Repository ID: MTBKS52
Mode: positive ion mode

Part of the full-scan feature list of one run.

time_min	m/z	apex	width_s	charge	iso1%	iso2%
13.06	531.275	6.1e0	5	-	-	-
13.09	141.964	4.1e1	8	-	-	-
13.09	142.997	1.6e1	8	-	-	-
13.09	188.983	5.1e0	2	-	-	-
13.11	140.963	1.4e1	4	-	-	-
13.11	117.962	1.3e1	4	-	-	-
13.11	138.979	1.1e1	3	-	-	-
13.15	113.970	2.9e1	21	-	-	-
13.15	241.895	2.0e1	3	-	-	-
13.15	158.974	1.7e1	4	-	-	-
13.15	114.015	7.9e0	4	-	-	-
13.15	110.521	5.1e0	3	-	-	-
13.15	109.528	4.1e0	3	-	-	-
13.16	141.002	3.3e1	10	-	-	-
13.17	157.002	7.1e0	6	-	-	-
13.17	114.019	6.1e0	5	-	-	-
13.18	113.020	3.2e1	48	-	-	-
13.18	115.971	2.8e1	11	-	-	-
13.18	112.519	2.5e1	8	-	-	-
13.18	125.967	1.4e1	3	-	-	-
13.18	112.962	5.9e0	7	-	-	-
13.18	108.964	5.1e0	3	-	-	-
13.19	110.024	3.3e1	16	-	-	-
13.20	165.995	2.0e1	4	-	-	-
13.21	417.248	2.2e1	3	-	-	-
13.21	140.958	8.5e0	4	-	-	-
13.21	124.966	6.1e0	5	-	-	-
13.22	100.962	6.1e0	5	-	-	-
13.22	419.302	5.1e0	3	-	-	-
13.23	182.977	4.1e1	11	-	-	-
13.23	505.271	2.0e1	2	-	-	-
13.23	110.021	1.9e1	4	-	-	-
13.23	482.424	7.1e0	3	-	-	-
13.24	112.968	8.4e0	6	-	-	-
13.24	182.192	8.1e0	5	-	-	-
13.24	163.996	5.1e0	4	-	-	-
13.26	241.892	2.4e1	9	-	-	-
13.26	541.193	2.0e1	5	-	-	-
13.26	473.289	9.4e0	5	-	-	-
13.26	102.130	9.1e0	6	-	-	-
